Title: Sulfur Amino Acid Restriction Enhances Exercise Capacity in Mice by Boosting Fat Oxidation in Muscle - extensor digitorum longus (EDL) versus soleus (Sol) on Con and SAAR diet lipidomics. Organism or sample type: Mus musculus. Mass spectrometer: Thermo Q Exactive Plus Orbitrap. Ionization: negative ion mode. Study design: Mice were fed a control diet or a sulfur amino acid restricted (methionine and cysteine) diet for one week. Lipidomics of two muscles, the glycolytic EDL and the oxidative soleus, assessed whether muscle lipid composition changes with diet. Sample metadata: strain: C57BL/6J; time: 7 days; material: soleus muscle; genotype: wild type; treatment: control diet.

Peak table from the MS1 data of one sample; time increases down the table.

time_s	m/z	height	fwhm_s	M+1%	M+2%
867	697.173	1.5e5	18	-	-
867	742.668	1.5e5	24	-	-
868	550.390	5.8e5	8	35	-
868	856.608	3.8e5	12	-	-
868	273.135	3.7e5	12	-	-
868	881.608	3.4e5	12	43	-
868	841.644	2.1e5	7	69	-
868	932.598	2.1e5	15	-	-
868	647.541	1.9e5	7	-	-
870	381.229	4.4e5	8	-	-
870	765.608	3.1e5	12	-	-
870	441.250	2.0e5	8	-	-
870	302.987	1.7e5	10	-	-
870	442.406	1.4e5	8	-	-
871	745.879	1.2e6	12	50	-
871	809.511	4.6e5	8	-	-
871	691.664	3.5e5	10	52	-
871	728.354	2.8e5	7	-	-
871	254.986	1.7e5	8	-	-
871	223.028	1.6e5	12	-	-
872	718.918	1.1e6	11	31	-
872	803.631	7.7e5	10	50	-
872	473.282	4.9e5	11	35	-
872	241.217	2.8e5	12	-	-
872	479.447	2.0e5	15	-	-
872	755.472	2.0e5	10	-	-
872	215.092	1.5e5	18	-	-
874	728.523	1.4e6	10	42	-
874	738.582	1.3e6	25	-	-
874	717.696	1.2e6	11	33	-
874	914.531	8.6e5	8	46	-
874	918.624	8.0e5	8	48	-
874	718.950	6.4e5	11	-	-
874	220.147	5.6e5	14	-	-
874	629.459	5.3e5	15	-	-
874	942.567	5.2e5	10	56	-
874	309.174	5.1e5	8	-	-
874	449.255	4.7e5	12	-	-
874	862.596	4.6e5	11	35	-
874	227.202	4.0e5	8	-	-
874	279.164	3.9e5	7	-	-
874	503.265	3.7e5	7	38	-
874	615.441	3.6e5	8	47	-
874	282.252	3.3e5	21	-	-
874	439.379	3.3e5	8	-	-
874	975.495	3.1e5	10	-	-
874	395.244	3.0e5	14	-	-
874	658.295	2.8e5	8	-	-
874	481.426	2.7e5	19	-	-
874	780.333	2.7e5	10	-	-
874	858.525	2.6e5	8	-	-
874	906.628	2.6e5	7	-	-
874	435.203	2.5e5	32	-	-
874	857.612	2.2e5	14	-	-
874	353.200	2.1e5	7	-	-
874	257.239	2.1e5	6	-	-
874	337.205	2.0e5	7	-	-
874	294.179	1.9e5	24	-	-
874	677.985	1.9e5	17	-	-
874	993.723	1.7e5	12	-	-
874	591.463	1.7e5	10	-	-
874	611.411	1.6e5	8	-	-
874	603.440	1.5e5	7	-	-
874	436.283	1.5e5	7	-	-
874	580.397	1.5e5	17	-	-
875	718.933	1.4e6	15	-	-
875	704.299	9.9e5	11	36	-
875	717.716	7.2e5	15	-	-
875	423.027	6.9e5	10	-	-
875	605.587	4.8e5	8	55	-
875	598.274	3.1e5	8	-	-
875	804.517	3.1e5	6	-	-
875	236.105	3.0e5	18	-	-
875	578.269	2.6e5	8	-	-
875	638.287	2.1e5	10	-	-
875	547.473	2.0e5	7	-	-
875	213.150	1.8e5	30	-	-
875	271.228	1.7e5	8	-	-
875	250.054	1.7e5	7	-	-
875	515.389	1.7e5	8	-	-
875	847.579	1.6e5	7	-	-
875	671.584	1.5e5	14	-	-
875	267.233	1.5e5	6	-	-
875	321.210	1.4e5	6	-	-
875	337.311	1.4e5	18	-	-
875	702.617	1.4e5	22	-	-
876	572.482	1.2e6	8	40	32
876	806.595	8.6e5	7	36	-
876	599.502	7.7e5	6	43	-
876	411.384	2.8e5	10	14	-
876	579.393	2.3e5	22	-	-
876	721.892	2.3e5	10	-	-
876	249.150	1.6e5	14	-	-
878	974.609	1.3e6	17	62	21
878	802.538	1.2e6	11	57	-
878	870.565	4.8e5	12	48	-
878	896.583	2.2e5	14	-	-
879	776.580	8.6e5	12	41	-
879	536.505	6.5e5	11	46	-
879	864.554	2.0e5	6	-	-
879	650.498	1.9e5	4	-	-
881	878.592	1.1e6	14	66	-
881	721.671	3.6e5	12	-	-
881	582.510	1.7e5	8	-	-
881	292.025	1.4e5	14	-	-
882	550.390	6.3e5	10	52	-
882	561.326	2.7e5	11	-	-
882	831.593	1.9e5	12	-	-
882	562.456	1.9e5	10	-	-
882	686.515	1.8e5	10	31	-
883	816.339	1.7e5	11	-	-
885	449.436	3.5e5	11	41	-
885	486.055	3.0e5	8	14	90
885	771.572	2.7e5	18	-	-
885	735.688	1.7e5	21	55	-
886	453.395	3.1e5	12	31	-
886	794.567	3.1e5	7	43	-
886	273.135	2.7e5	11	-	-
886	771.826	2.4e5	8	-	-
886	649.614	2.0e5	14	55	-
888	926.608	5.2e5	10	64	-
888	381.229	4.0e5	10	30	-
888	441.250	1.9e5	10	-	-
888	872.580	1.7e5	10	-	-
888	848.582	1.6e5	8	-	-
888	830.532	1.6e5	8	-	-
888	495.442	1.5e5	11	-	-
889	858.565	1.2e6	8	-	-
889	778.596	8.4e5	12	57	16
889	840.554	6.2e5	10	58	-
889	770.571	5.7e5	12	-	-
889	621.474	5.3e5	10	49	-
889	369.301	5.2e5	10	30	-
889	950.610	4.8e5	8	54	-
889	728.355	3.5e5	8	-	-
889	864.575	3.2e5	8	45	-
889	707.656	2.7e5	11	56	-
889	854.592	2.2e5	11	54	-
889	867.660	2.1e5	7	-	-
889	689.647	2.0e5	37	51	-
889	867.785	1.9e5	10	-	-
889	817.554	1.9e5	24	-	-
889	696.634	1.6e5	12	-	-
889	876.612	1.5e5	6	-	-
889	725.640	1.5e5	14	-	-
889	535.356	1.4e5	7	-	-
889	521.494	1.4e5	4	-	-
890	802.595	6.4e5	7	48	-
890	720.356	6.4e5	8	31	-
890	551.341	2.2e5	8	-	-
890	705.677	1.6e5	11	-	-
890	692.559	1.5e5	6	-	-
890	563.431	1.5e5	7	-	-
892	804.611	1.4e6	15	46	-
892	647.489	6.1e5	11	53	-
892	774.637	3.1e5	24	-	-
892	691.662	2.7e5	11	-	-
892	438.440	1.8e5	12	-	-
892	627.305	1.6e5	7	-	-
892	761.703	1.6e5	17	-	-
892	620.607	1.5e5	15	-	-
892	747.686	1.4e5	42	-	-
892	552.342	1.4e5	8	-	-
893	625.518	7.1e5	12	45	-
893	976.716	4.8e5	15	-	-
893	597.474	4.7e5	15	32	-
893	890.637	2.6e5	7	39	-
893	562.520	2.5e5	11	25	-
893	525.415	2.4e5	11	27	-
893	799.691	1.8e5	11	-	-
893	531.441	1.8e5	11	-	-
894	792.273	7.1e5	11	-	-
894	598.498	3.6e5	10	-	-
894	503.265	3.4e5	10	-	-
894	845.460	3.1e5	8	58	-
894	449.254	2.9e5	14	17	-
894	965.421	1.9e5	11	-	-
896	890.465	1.0e6	11	60	31
896	220.147	4.2e5	19	-	-
896	847.603	2.5e5	8	-	-
896	700.355	2.1e5	8	-	-
896	962.419	1.9e5	8	-	-
896	557.458	1.5e5	6	-	-
896	328.236	1.5e5	22	-	-
897	975.715	7.8e5	15	-	-
897	598.542	6.3e5	14	39	-
897	890.592	3.8e5	12	66	-
897	968.418	3.1e5	14	57	43
897	966.420	2.3e5	14	87	-
897	556.539	1.9e5	12	-	-
897	602.520	1.4e5	8	-	-
899	767.221	4.5e5	11	-	-
899	732.333	2.3e5	8	-	-
899	779.544	2.3e5	10	-	-
899	798.545	2.2e5	8	-	-
899	673.335	2.1e5	6	-	-
899	601.517	2.1e5	11	-	-
899	789.572	1.9e5	6	-	-
899	635.634	1.8e5	14	-	-
899	655.421	1.7e5	7	-	-
900	561.452	5.6e5	10	-	-
900	713.292	3.4e5	7	-	-
900	829.537	2.7e5	10	45	-
900	798.602	2.5e5	33	57	-
900	959.720	1.7e5	14	81	-
900	867.466	1.7e5	6	-	-
900	866.466	1.7e5	8	-	-
900	353.200	1.6e5	10	-	-
900	729.358	1.4e5	18	-	-
901	543.441	1.4e6	11	36	-
901	710.315	8.2e5	11	38	-
901	463.452	2.3e5	15	-	-
901	645.543	2.3e5	7	-	-
901	952.717	1.9e5	12	-	-
901	686.271	1.8e5	10	-	-
901	700.602	1.6e5	14	-	-
901	455.247	1.5e5	8	-	-
901	964.508	1.4e5	12	-	-
901	979.691	1.4e5	15	-	-
903	663.629	1.2e6	11	45	11
903	771.662	9.0e5	51	-	-
903	736.531	6.3e5	12	45	-
903	833.611	4.3e5	8	50	-
903	603.573	4.1e5	10	34	-
903	806.591	4.0e5	8	80	45
903	642.569	3.6e5	10	44	-
903	765.879	3.3e5	11	-	-
903	515.389	2.0e5	28	-	-
903	712.529	2.0e5	10	-	-
903	751.693	1.8e5	37	-	-
903	768.228	1.8e5	11	-	-
903	697.589	1.7e5	19	-	-
903	915.599	1.6e5	12	-	-
903	758.973	1.5e5	11	-	-
903	618.523	1.5e5	7	-	-
904	571.497	1.4e6	11	45	38
904	695.505	6.9e5	10	58	-
904	830.632	6.8e5	19	70	19
904	848.542	6.1e5	12	49	-
904	613.517	4.8e5	8	48	-
904	671.491	4.6e5	8	43	-
904	535.521	4.1e5	10	33	-
904	775.616	3.4e5	30	61	-
904	855.631	2.5e5	18	-	-
904	824.541	2.0e5	11	63	-
904	751.579	1.9e5	10	59	-
904	995.786	1.9e5	8	-	-
904	529.426	1.7e5	6	-	-
904	339.327	1.6e5	40	-	-
904	969.610	1.6e5	21	-	-
904	505.405	1.4e5	14	-	-
906	813.596	7.1e5	32	-	-
906	730.539	3.6e5	10	46	-
906	835.298	3.4e5	11	34	-
906	951.714	3.1e5	14	-	-
906	586.497	2.6e5	11	44	-
906	581.527	2.6e5	10	-	-
906	803.615	2.2e5	26	-	-
906	770.616	2.1e5	10	50	-
906	818.306	1.9e5	14	-	-
906	902.610	1.9e5	8	-	-
906	575.431	1.5e5	6	-	-
907	808.278	4.9e5	12	36	32
907	818.593	1.5e5	7	-	-
908	703.661	7.6e5	11	55	17
908	976.625	6.1e5	10	51	-
908	782.531	3.7e5	10	41	-
908	796.562	2.6e5	8	-	-
908	786.547	2.3e5	10	-	-
908	952.628	1.8e5	10	69	-
908	777.697	1.7e5	26	71	-
908	599.446	1.6e5	10	-	-
910	762.544	1.2e6	14	49	18
910	882.622	9.5e5	11	59	-
910	493.250	6.1e5	10	37	-
910	626.338	5.3e5	8	41	-
910	563.764	3.7e5	10	43	-
910	828.614	3.4e5	11	56	-
910	509.457	3.4e5	33	44	-
910	631.605	2.5e5	19	-	-
910	677.334	2.2e5	6	-	-
910	871.582	2.2e5	6	75	45
910	649.650	1.9e5	12	-	-
911	599.318	9.2e5	10	36	45
911	493.266	5.3e5	8	43	-
911	562.909	3.6e5	7	47	-
911	853.617	1.8e5	12	-	-
911	645.346	1.5e5	6	-	-
912	561.453	1.2e6	11	48	-
912	622.477	6.2e5	19	-	-
912	772.585	4.6e5	12	52	-
912	780.514	3.7e5	8	-	-
912	467.410	2.9e5	18	-	-
912	291.160	1.7e5	12	-	-
912	617.457	1.6e5	8	-	-
912	897.596	1.5e5	10	-	-
912	620.526	1.5e5	8	-	-
914	822.578	1.3e6	10	48	48
914	627.132	7.5e5	8	40	64
914	683.195	6.7e5	10	37	57
914	699.621	5.8e5	19	-	-
914	832.608	5.4e5	11	-	-
914	854.626	4.8e5	19	-	-
914	849.596	4.8e5	11	58	-
914	845.825	3.3e5	7	-	-
914	850.558	2.6e5	10	-	-
914	449.436	2.3e5	21	-	-
915	819.659	4.8e5	10	40	-
915	677.646	3.7e5	10	59	-
915	808.545	3.0e5	18	-	-
915	842.570	2.5e5	7	-	-
915	951.675	2.5e5	10	74	-
915	761.702	2.5e5	19	-	-
915	787.621	1.6e5	30	-	-
915	717.676	1.4e5	18	-	-
917	697.506	1.0e6	11	44	-
917	814.641	5.5e5	8	49	-
917	886.558	3.6e5	11	58	-
917	605.588	3.3e5	12	38	-
917	797.604	3.2e5	29	-	-
917	863.687	2.6e5	11	53	-
917	795.633	2.1e5	10	-	-
917	721.644	1.5e5	50	-	-
917	856.653	1.5e5	10	-	-
917	367.582	1.5e5	7	-	-
917	725.640	1.4e5	29	-	-
918	695.632	3.7e5	37	-	-
918	773.880	2.8e5	8	-	-
918	605.458	2.2e5	21	-	-
918	460.330	1.6e5	39	-	-
918	723.543	1.4e5	17	-	-
919	756.556	1.2e6	11	40	12
919	762.634	9.3e5	36	-	-
919	775.228	6.6e5	8	48	-
919	733.708	3.8e5	11	67	-
919	817.617	2.1e5	10	-	-
919	760.291	2.0e5	10	-	-
919	636.558	1.6e5	12	-	-
919	985.736	1.5e5	24	-	-
921	437.436	7.0e5	36	32	-
921	625.461	6.8e5	10	52	32
921	693.513	5.4e5	11	39	-
921	772.666	4.6e5	43	37	-
921	746.641	4.2e5	42	-	-
921	619.604	2.9e5	21	50	-
921	796.565	2.5e5	8	-	-
921	683.595	2.4e5	32	-	-
921	855.551	2.3e5	11	-	-
921	533.457	1.8e5	14	-	-
921	978.641	1.8e5	15	-	-
921	653.485	1.5e5	6	-	-
922	773.844	5.8e5	7	51	-
922	745.610	5.7e5	15	-	-
922	837.541	5.2e5	11	48	-
922	757.611	4.3e5	15	43	-
922	555.536	4.0e5	37	-	-
922	953.685	3.3e5	12	50	-
922	845.600	2.8e5	21	-	-
922	791.830	2.6e5	7	-	-
922	393.374	2.6e5	17	-	-
922	961.733	2.4e5	19	64	-
922	815.561	2.0e5	31	-	-
922	758.946	1.7e5	7	-	-
922	549.525	1.5e5	39	-	-
924	874.558	8.6e5	14	55	-
924	889.702	8.3e5	11	56	17
924	679.636	8.2e5	11	50	-
924	771.521	7.1e5	8	59	-
924	647.635	4.5e5	10	53	-
924	814.601	3.4e5	33	-	-
924	293.212	2.7e5	14	-	-
924	791.712	2.7e5	15	-	-
924	788.660	2.5e5	15	-	-
924	608.453	2.0e5	10	-	-
924	634.542	1.9e5	7	-	-
924	507.478	1.8e5	28	-	-
924	696.635	1.7e5	26	-	-
924	881.646	1.5e5	21	-	-
924	581.435	1.5e5	11	-	-
924	688.530	1.5e5	10	-	-
924	757.648	1.5e5	33	-	-
924	777.242	1.4e5	19	-	-
925	843.593	1.3e6	40	-	-
925	677.435	9.8e5	8	48	-
925	729.616	3.2e5	35	56	-
925	882.667	3.1e5	11	53	-
925	667.599	1.9e5	12	-	-
925	303.233	1.7e5	21	-	-
925	682.609	1.6e5	11	-	-
925	813.541	1.4e5	6	-	-
926	582.547	3.6e5	10	-	-
926	731.693	2.1e5	37	-	-
926	857.593	1.9e5	15	-	-
926	646.542	1.8e5	7	-	-
926	580.396	1.4e5	35	-	-
926	809.550	1.4e5	17	-	-
928	749.560	8.0e5	29	-	-
928	832.547	6.7e5	12	50	-
928	729.562	4.9e5	14	41	-
928	884.638	2.8e5	11	85	-
